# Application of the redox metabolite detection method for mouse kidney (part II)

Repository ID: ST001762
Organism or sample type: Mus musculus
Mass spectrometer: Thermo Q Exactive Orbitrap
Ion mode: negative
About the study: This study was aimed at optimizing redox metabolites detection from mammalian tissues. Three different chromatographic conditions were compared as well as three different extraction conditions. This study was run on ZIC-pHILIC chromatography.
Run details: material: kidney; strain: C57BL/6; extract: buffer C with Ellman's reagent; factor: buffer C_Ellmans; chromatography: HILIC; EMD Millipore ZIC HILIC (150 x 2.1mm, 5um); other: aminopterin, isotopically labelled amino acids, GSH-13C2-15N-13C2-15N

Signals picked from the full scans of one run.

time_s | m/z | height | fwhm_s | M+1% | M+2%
511 | 99.009 | 8.8e5 | 53 | - | -
511 | 254.015 | 8.6e5 | 22 | 9 | -
511 | 151.004 | 3.9e5 | 12 | - | -
511 | 140.984 | 3.2e5 | 6 | - | -
511 | 458.903 | 2.4e5 | 26 | - | -
511 | 368.125 | 2.1e5 | 10 | - | -
511 | 305.052 | 1.8e5 | 13 | - | -
511 | 198.088 | 1.5e5 | 18 | - | -
511 | 385.116 | 1.5e5 | 9 | - | -
511 | 431.142 | 1.2e5 | 12 | 31 | -
512 | 142.999 | 7.6e5 | 13 | - | -
512 | 347.026 | 4.6e5 | 21 | 15 | -
512 | 284.125 | 3.4e5 | 21 | - | -
512 | 166.999 | 3.3e5 | 24 | - | -
512 | 83.014 | 2.7e5 | 6 | - | -
512 | 332.012 | 1.9e5 | 17 | - | -
512 | 174.013 | 1.9e5 | 25 | - | -
512 | 290.088 | 1.5e5 | 16 | 22 | -
512 | 359.194 | 1.2e5 | 9 | - | -
514 | 87.009 | 1.2e6 | 24 | - | -
514 | 302.959 | 2.4e5 | 15 | - | -
514 | 419.179 | 1.9e5 | 12 | - | -
514 | 176.056 | 1.5e5 | 13 | - | -
514 | 175.061 | 1.4e5 | 15 | - | -
514 | 212.002 | 1.3e5 | 12 | - | -
514 | 172.073 | 1.3e5 | 13 | - | -
514 | 275.054 | 1.2e5 | 16 | - | -
514 | 368.158 | 1.2e5 | 12 | - | -
514 | 297.121 | 1.2e5 | 13 | - | -
514 | 139.990 | 1.2e5 | 6 | - | -
514 | 249.025 | 1.1e5 | 27 | - | -
514 | 194.991 | 1.1e5 | 18 | - | -
515 | 463.093 | 2.1e5 | 18 | - | -
515 | 280.976 | 1.4e5 | 15 | - | -
515 | 355.106 | 1.3e5 | 6 | - | -
515 | 370.100 | 1.3e5 | 15 | - | -
515 | 145.051 | 1.2e5 | 27 | - | -
517 | 381.981 | 1.1e6 | 33 | - | -
517 | 203.104 | 5.5e5 | 15 | - | -
517 | 323.079 | 5.2e5 | 15 | 13 | -
517 | 140.984 | 4.0e5 | 10 | - | -
517 | 168.013 | 3.9e5 | 18 | - | -
517 | 242.052 | 2.6e5 | 15 | - | -
517 | 255.992 | 2.5e5 | 15 | - | -
517 | 265.148 | 1.7e5 | 19 | - | -
517 | 236.005 | 1.7e5 | 18 | - | -
517 | 322.083 | 1.3e5 | 13 | - | -
517 | 213.002 | 1.0e5 | 21 | - | -
517 | 354.077 | 1.0e5 | 15 | - | -
518 | 308.099 | 1.1e6 | 15 | 13 | -
518 | 95.980 | 5.0e5 | 54 | - | -
518 | 83.014 | 3.6e5 | 6 | - | -
518 | 427.127 | 1.4e5 | 15 | 28 | -
518 | 396.096 | 1.4e5 | 16 | - | -
518 | 95.934 | 1.4e5 | 15 | - | -
518 | 237.099 | 1.3e5 | 12 | - | -
518 | 361.008 | 1.2e5 | 15 | - | -
518 | 221.988 | 1.2e5 | 12 | - | -
518 | 349.144 | 1.2e5 | 12 | - | -
518 | 195.063 | 1.1e5 | 6 | - | -
520 | 146.046 | 3.2e5 | 15 | - | -
520 | 153.017 | 3.1e5 | 21 | - | -
520 | 148.033 | 2.7e5 | 34 | - | -
520 | 162.041 | 1.3e5 | 33 | - | -
520 | 187.022 | 1.1e5 | 13 | - | -
520 | 345.105 | 1.0e5 | 7 | - | -
520 | 171.066 | 1.0e5 | 30 | - | -
521 | 298.115 | 1.3e6 | 13 | 14 | 12
521 | 387.078 | 1.2e6 | 14 | 16 | -
521 | 189.088 | 8.0e5 | 15 | - | -
521 | 142.999 | 6.8e5 | 10 | - | -
521 | 354.093 | 5.8e5 | 10 | - | -
521 | 283.030 | 5.6e5 | 19 | - | -
521 | 141.017 | 4.9e5 | 22 | - | -
521 | 310.078 | 4.1e5 | 14 | 16 | -
521 | 103.999 | 2.8e5 | 30 | - | -
521 | 184.991 | 2.3e5 | 12 | - | -
521 | 286.919 | 2.1e5 | 31 | - | -
521 | 127.999 | 2.0e5 | 41 | - | -
521 | 292.067 | 1.8e5 | 13 | - | -
521 | 165.048 | 1.8e5 | 6 | - | -
521 | 559.133 | 1.5e5 | 7 | - | -
521 | 385.105 | 1.4e5 | 9 | - | -
521 | 108.004 | 1.4e5 | 7 | - | -
521 | 269.014 | 1.4e5 | 13 | - | -
521 | 288.918 | 1.3e5 | 7 | - | -
521 | 548.172 | 1.2e5 | 13 | 41 | -
521 | 328.014 | 1.1e5 | 4 | - | -
521 | 533.153 | 1.1e5 | 9 | - | -
521 | 206.049 | 1.1e5 | 7 | - | -
521 | 381.074 | 1.0e5 | 4 | - | -
522 | 219.071 | 4.6e5 | 15 | - | -
522 | 130.023 | 3.9e5 | 47 | - | -
522 | 686.104 | 3.8e5 | 7 | - | -
522 | 75.009 | 3.6e5 | 29 | - | -
522 | 191.067 | 2.7e5 | 16 | - | -
522 | 394.080 | 2.5e5 | 12 | 29 | -
522 | 401.058 | 2.5e5 | 28 | 19 | -
522 | 299.025 | 2.5e5 | 10 | - | -
522 | 177.041 | 1.9e5 | 16 | - | -
522 | 421.587 | 1.8e5 | 7 | 43 | -
522 | 193.036 | 1.8e5 | 12 | - | -
522 | 460.900 | 1.6e5 | 9 | - | -
522 | 159.066 | 1.5e5 | 25 | - | -
522 | 360.123 | 1.5e5 | 16 | - | -
522 | 282.034 | 1.4e5 | 19 | - | -
522 | 123.061 | 1.1e5 | 12 | - | -
522 | 358.071 | 1.1e5 | 13 | - | -
522 | 398.099 | 1.0e5 | 9 | - | -
524 | 318.131 | 5.5e5 | 10 | - | -
524 | 245.012 | 1.2e6 | 10 | 9 | -
524 | 384.104 | 7.7e5 | 9 | - | -
524 | 369.085 | 6.3e5 | 10 | 7 | -
524 | 547.169 | 5.9e5 | 12 | - | -
524 | 406.737 | 4.1e5 | 8 | 52 | -
524 | 397.080 | 3.9e5 | 13 | 23 | -
524 | 399.096 | 3.6e5 | 8 | 6 | -
524 | 353.993 | 3.3e5 | 16 | 19 | -
524 | 273.007 | 2.1e5 | 10 | - | -
524 | 385.981 | 2.0e5 | 10 | 8 | -
524 | 351.074 | 2.0e5 | 14 | 32 | -
524 | 546.172 | 1.7e5 | 11 | - | -
524 | 176.044 | 1.7e5 | 10 | - | -
524 | 472.064 | 1.6e5 | 9 | - | -
524 | 405.089 | 1.5e5 | 10 | - | -
524 | 368.089 | 1.5e5 | 6 | - | -
524 | 375.079 | 1.5e5 | 13 | - | -
524 | 205.160 | 1.4e5 | 13 | - | -
524 | 378.085 | 1.4e5 | 16 | - | -
524 | 205.053 | 1.4e5 | 19 | - | -
524 | 277.033 | 1.4e5 | 16 | - | -
524 | 355.095 | 1.3e5 | 10 | - | -
524 | 411.061 | 1.2e5 | 11 | - | -
524 | 332.558 | 1.2e5 | 4 | - | -
525 | 357.068 | 7.5e5 | 14 | - | -
525 | 359.120 | 9.5e5 | 18 | - | -
525 | 117.019 | 6.0e5 | 60 | - | -
525 | 610.611 | 5.4e5 | 11 | 51 | -
525 | 227.993 | 3.2e5 | 10 | - | -
525 | 288.120 | 3.0e5 | 13 | - | -
525 | 395.064 | 2.6e5 | 12 | - | -
525 | 261.150 | 1.5e5 | 21 | - | -
525 | 303.139 | 1.1e5 | 7 | - | -
525 | 386.159 | 9.9e4 | 12 | - | -
527 | 378.073 | 6.1e5 | 13 | - | -
527 | 365.053 | 5.5e5 | 12 | 17 | -
527 | 334.126 | 5.1e5 | 10 | 18 | -
527 | 163.073 | 4.5e5 | 13 | - | -
527 | 193.072 | 3.1e5 | 22 | - | -
527 | 339.074 | 2.9e5 | 10 | 20 | -
527 | 103.999 | 2.9e5 | 7 | - | -
527 | 342.076 | 2.6e5 | 9 | - | -
527 | 305.065 | 2.5e5 | 6 | - | -
527 | 196.984 | 2.2e5 | 165 | - | -
527 | 350.062 | 1.8e5 | 6 | - | -
527 | 615.183 | 1.6e5 | 4 | - | -
527 | 293.051 | 1.5e5 | 4 | - | -
527 | 357.142 | 1.5e5 | 7 | - | -
527 | 231.099 | 1.4e5 | 10 | - | -
527 | 316.017 | 1.4e5 | 7 | - | -
527 | 611.613 | 1.4e5 | 7 | 58 | -
527 | 214.072 | 1.3e5 | 10 | - | -
527 | 394.068 | 1.1e5 | 7 | - | -
527 | 202.072 | 1.1e5 | 6 | - | -
527 | 687.106 | 1.1e5 | 10 | 46 | -
527 | 224.065 | 1.1e5 | 6 | - | -
527 | 279.233 | 1.1e5 | 6 | - | -
527 | 396.084 | 1.0e5 | 10 | - | -
527 | 334.076 | 9.8e4 | 9 | - | -
528 | 362.078 | 8.3e5 | 8 | - | -
528 | 346.090 | 1.5e5 | 8 | - | -
528 | 192.023 | 1.1e6 | 26 | 17 | -
528 | 149.046 | 6.3e5 | 23 | - | -
528 | 73.793 | 1.5e5 | 10 | - | -
528 | 212.065 | 1.4e5 | 6 | - | -
528 | 229.988 | 1.3e5 | 6 | - | -
529 | 666.125 | 2.6e5 | 11 | - | -
529 | 466.590 | 1.4e5 | 11 | - | -
530 | 209.030 | 1.2e6 | 45 | - | -
530 | 364.078 | 4.8e5 | 7 | 21 | -
530 | 310.724 | 3.6e5 | 4 | 58 | -
530 | 152.044 | 2.1e5 | 9 | - | -
530 | 120.038 | 1.9e5 | 15 | - | -
530 | 321.047 | 1.9e5 | 13 | - | -
530 | 407.405 | 1.8e5 | 7 | - | -
530 | 335.065 | 1.6e5 | 7 | - | -
530 | 460.107 | 1.3e5 | 9 | - | -
530 | 254.698 | 1.2e5 | 4 | - | -
530 | 342.133 | 9.8e4 | 4 | - | -
530 | 285.065 | 9.4e4 | 4 | - | -
531 | 411.166 | 3.6e5 | 7 | - | -
531 | 382.063 | 2.8e5 | 9 | - | -
531 | 169.008 | 1.9e5 | 6 | - | -
531 | 273.092 | 1.1e5 | 13 | - | -
531 | 322.089 | 9.6e4 | 4 | - | -
533 | 375.038 | 8.3e5 | 13 | - | -
533 | 339.057 | 5.4e5 | 13 | - | -
533 | 349.042 | 4.9e5 | 11 | - | -
533 | 278.999 | 2.6e5 | 10 | - | -
533 | 358.128 | 1.7e5 | 12 | - | -
533 | 249.150 | 1.4e5 | 4 | - | -
533 | 366.040 | 1.3e5 | 6 | - | -
533 | 390.049 | 1.3e5 | 4 | - | -
533 | 257.114 | 1.1e5 | 4 | - | -
534 | 174.963 | 6.2e5 | 6 | - | -
534 | 386.123 | 5.6e5 | 9 | - | -
534 | 175.086 | 5.4e5 | 6 | - | -
534 | 318.077 | 5.2e5 | 16 | - | -
534 | 485.184 | 4.4e5 | 7 | - | -
534 | 90.028 | 3.0e5 | 21 | - | -
534 | 89.044 | 2.4e5 | 9 | - | -
534 | 229.085 | 2.4e5 | 4 | - | -
534 | 237.125 | 2.1e5 | 4 | - | -
534 | 588.175 | 1.8e5 | 20 | 18 | -
534 | 256.236 | 1.6e5 | 6 | - | -
534 | 246.117 | 1.6e5 | 4 | - | -
534 | 304.079 | 1.6e5 | 4 | - | -
534 | 373.089 | 1.6e5 | 10 | - | -
534 | 275.125 | 1.3e5 | 4 | - | -
534 | 317.113 | 1.3e5 | 4 | - | -
536 | 365.037 | 1.1e6 | 17 | - | -
536 | 192.988 | 7.2e5 | 12 | - | -
536 | 302.101 | 7.1e5 | 10 | - | -
536 | 84.009 | 5.7e5 | 85 | - | -
536 | 189.004 | 5.7e5 | 20 | - | -
536 | 644.271 | 4.0e5 | 7 | 15 | -
536 | 102.020 | 3.5e5 | 29 | - | -
536 | 693.266 | 3.5e5 | 6 | 21 | -
536 | 418.149 | 3.4e5 | 12 | - | -
536 | 448.123 | 3.4e5 | 13 | - | -
536 | 304.061 | 3.2e5 | 6 | - | -
536 | 376.138 | 2.0e5 | 9 | - | -
536 | 263.070 | 2.0e5 | 4 | - | -
536 | 321.104 | 1.9e5 | 6 | - | -
537 | 78.959 | 1.1e6 | 6 | - | -
537 | 175.049 | 7.0e5 | 6 | - | -
537 | 318.116 | 5.9e5 | 11 | - | -
537 | 346.127 | 5.6e5 | 14 | - | -
537 | 83.014 | 5.2e5 | 10 | - | -
537 | 125.007 | 5.2e5 | 6 | - | -
537 | 333.077 | 4.4e5 | 4 | - | -
537 | 258.100 | 3.4e5 | 4 | - | -
537 | 318.071 | 3.3e5 | 3 | - | -
537 | 292.072 | 3.1e5 | 9 | - | -
537 | 351.035 | 2.7e5 | 4 | - | -
538 | 318.081 | 1.8e5 | 13 | - | -
539 | 241.072 | 1.1e6 | 16 | - | -
539 | 79.957 | 5.3e5 | 6 | - | -
539 | 579.124 | 3.5e5 | 4 | - | -
539 | 447.139 | 3.4e5 | 4 | - | -
539 | 514.203 | 2.8e5 | 4 | - | -
539 | 432.159 | 2.5e5 | 6 | - | -
540 | 245.114 | 1.2e6 | 12 | - | -
540 | 112.988 | 1.1e6 | 10 | - | -
540 | 125.001 | 8.7e5 | 17 | - | -
540 | 230.020 | 8.2e5 | 13 | - | -
540 | 152.996 | 7.2e5 | 14 | - | -
540 | 302.136 | 6.9e5 | 12 | - | -
540 | 431.120 | 4.8e5 | 14 | - | -
540 | 575.200 | 3.9e5 | 10 | - | -
540 | 300.085 | 3.7e5 | 14 | - | -
540 | 317.120 | 3.1e5 | 4 | - | -
540 | 393.047 | 2.9e5 | 4 | - | -
540 | 273.093 | 2.4e5 | 7 | - | -
541 | 345.143 | 9.8e4 | 13 | - | -
541 | 181.027 | 8.6e5 | 12 | - | -
541 | 442.125 | 6.8e5 | 10 | - | -
541 | 361.048 | 4.4e5 | 4 | - | -
541 | 356.112 | 2.7e5 | 6 | - | -
541 | 275.125 | 2.6e5 | 6 | - | -
543 | 688.217 | 1.4e5 | 12 | - | -
543 | 513.198 | 1.2e6 | 12 | - | -
543 | 638.216 | 1.0e6 | 9 | 11 | -
543 | 350.049 | 8.7e5 | 13 | - | -
543 | 304.071 | 7.3e5 | 18 | - | -
543 | 526.119 | 5.1e5 | 10 | - | -
543 | 507.129 | 4.1e5 | 10 | - | -
543 | 386.066 | 3.5e5 | 4 | - | -
543 | 607.154 | 3.3e5 | 4 | - | -
544 | 575.145 | 1.4e5 | 12 | - | -
544 | 525.095 | 1.3e5 | 14 | - | -
544 | 404.114 | 9.2e5 | 14 | - | -
544 | 780.199 | 9.2e5 | 10 | - | -
544 | 153.997 | 6.8e5 | 6 | - | -
544 | 354.065 | 5.9e5 | 6 | - | -
544 | 293.176 | 4.8e5 | 4 | - | -
544 | 352.083 | 4.4e5 | 3 | - | -
544 | 538.083 | 4.3e5 | 6 | - | -
544 | 349.064 | 3.6e5 | 4 | - | -
544 | 544.070 | 3.6e5 | 12 | - | -
544 | 630.144 | 3.3e5 | 4 | - | -
545 | 559.143 | 4.5e5 | 16 | - | -
545 | 521.080 | 1.2e5 | 16 | - | -
546 | 111.009 | 1.2e6 | 29 | - | -
546 | 682.161 | 1.1e6 | 10 | 20 | -
546 | 211.001 | 1.0e6 | 14 | - | -
546 | 853.195 | 7.4e5 | 10 | - | -
546 | 220.179 | 5.7e5 | 4 | - | -
546 | 678.140 | 3.8e5 | 10 | 22 | -
546 | 368.038 | 3.5e5 | 4 | - | -
547 | 694.126 | 5.9e5 | 12 | 29 | -
547 | 346.028 | 1.4e5 | 10 | - | -
547 | 508.121 | 1.1e5 | 9 | - | -
547 | 631.142 | 1.0e6 | 10 | - | -
547 | 353.096 | 7.0e5 | 18 | - | -
547 | 346.034 | 6.0e5 | 12 | - | -
547 | 402.165 | 4.6e5 | 4 | - | -
547 | 231.099 | 3.5e5 | 4 | - | -
549 | 596.086 | 1.1e6 | 10 | 11 | -
549 | 131.035 | 9.8e5 | 36 | - | -
549 | 550.069 | 4.8e5 | 4 | - | -
549 | 300.057 | 3.1e5 | 7 | - | -
550 | 323.025 | 1.2e5 | 14 | - | -
550 | 721.104 | 9.3e5 | 12 | - | -
550 | 73.029 | 7.1e5 | 14 | - | -
550 | 143.035 | 5.5e5 | 10 | - | -
550 | 83.014 | 4.1e5 | 10 | - | -
550 | 254.034 | 3.5e5 | 4 | - | -
552 | 125.004 | 1.1e6 | 16 | - | -
552 | 112.988 | 1.1e6 | 14 | - | -
552 | 501.047 | 4.0e5 | 10 | - | -
552 | 632.145 | 3.8e5 | 4 | - | -
552 | 339.959 | 2.9e5 | 4 | - | -
552 | 305.135 | 2.5e5 | 4 | - | -
553 | 500.054 | 1.8e5 | 10 | - | -
553 | 458.082 | 2.7e5 | 12 | - | -
554 | 425.054 | 2.8e5 | 7 | - | -
554 | 521.033 | 1.2e5 | 13 | - | -
554 | 197.007 | 1.3e6 | 33 | - | -
554 | 303.039 | 4.6e5 | 12 | - | -
554 | 299.032 | 4.0e5 | 4 | - | -
554 | 227.202 | 3.6e5 | 4 | - | -
556 | 624.068 | 1.0e6 | 8 | - | -
556 | 963.156 | 9.8e5 | 6 | - | -
556 | 349.042 | 8.2e5 | 3 | - | -
556 | 493.053 | 6.3e5 | 4 | - | -
556 | 316.991 | 5.8e5 | 4 | - | -
556 | 253.002 | 5.4e5 | 3 | - | -
556 | 316.035 | 5.3e5 | 3 | - | -
556 | 393.048 | 4.7e5 | 4 | - | -
556 | 273.000 | 3.9e5 | 4 | - | -
556 | 337.996 | 3.5e5 | 7 | - | -
556 | 363.075 | 3.5e5 | 4 | - | -
556 | 683.164 | 3.3e5 | 3 | - | -
556 | 254.034 | 3.3e5 | 4 | - | -
556 | 298.024 | 2.9e5 | 4 | - | -
556 | 303.047 | 2.8e5 | 4 | - | -
556 | 507.127 | 2.8e5 | 4 | - | -
556 | 665.072 | 2.7e5 | 6 | - | -
556 | 278.002 | 2.6e5 | 4 | - | -
556 | 478.069 | 2.3e5 | 4 | - | -
556 | 573.032 | 2.1e5 | 7 | - | -
556 | 324.018 | 2.0e5 | 4 | - | -
556 | 463.001 | 1.8e5 | 4 | - | -
556 | 300.120 | 1.7e5 | 4 | - | -
557 | 912.136 | 6.7e5 | 7 | - | -
557 | 251.026 | 3.5e5 | 4 | - | -
557 | 366.068 | 2.3e5 | 4 | - | -
557 | 391.033 | 2.0e5 | 9 | - | -
557 | 325.185 | 1.9e5 | 4 | - | -
557 | 364.090 | 1.6e5 | 12 | - | -
557 | 309.047 | 1.4e5 | 3 | - | -
559 | 229.977 | 1.3e6 | 17 | - | -
559 | 108.013 | 6.0e5 | 13 | - | -
559 | 167.044 | 3.5e5 | 10 | - | -
559 | 339.057 | 3.0e5 | 22 | - | -
559 | 292.059 | 2.3e5 | 7 | - | -
559 | 279.947 | 1.4e5 | 4 | - | -
559 | 408.015 | 1.3e5 | 10 | - | -
559 | 306.083 | 1.2e5 | 3 | - | -
559 | 426.022 | 1.2e5 | 4 | - | -
559 | 354.992 | 1.2e5 | 4 | - | -
560 | 340.127 | 3.4e5 | 12 | - | -
560 | 127.051 | 1.0e6 | 15 | - | -
560 | 182.009 | 7.8e5 | 16 | - | -
560 | 73.570 | 6.8e5 | 12 | - | -
560 | 164.000 | 4.8e5 | 6 | - | -
560 | 73.568 | 4.8e5 | 13 | - | -
560 | 201.021 | 4.2e5 | 12 | - | -
560 | 130.015 | 3.8e5 | 16 | - | -
560 | 265.020 | 2.1e5 | 4 | - | -
560 | 449.109 | 2.0e5 | 4 | - | -
560 | 237.125 | 1.7e5 | 4 | - | -
560 | 254.034 | 1.4e5 | 4 | - | -
560 | 558.065 | 1.4e5 | 12 | 9 | -
560 | 522.013 | 1.4e5 | 4 | - | -
560 | 343.077 | 1.3e5 | 6 | - | -
560 | 241.218 | 1.0e5 | 6 | - | -
562 | 188.057 | 1.0e6 | 10 | - | -
562 | 278.999 | 4.4e5 | 28 | - | -
562 | 378.073 | 4.2e5 | 10 | - | -
562 | 337.078 | 2.3e5 | 7 | - | -
562 | 380.073 | 2.0e5 | 9 | - | -
562 | 683.135 | 1.8e5 | 12 | - | -
562 | 251.052 | 1.8e5 | 12 | - | -
562 | 144.976 | 1.4e5 | 22 | - | -
562 | 460.080 | 1.4e5 | 4 | - | -
562 | 242.997 | 1.3e5 | 4 | - | -
562 | 392.052 | 1.2e5 | 4 | - | -
562 | 305.052 | 1.1e5 | 9 | - | -
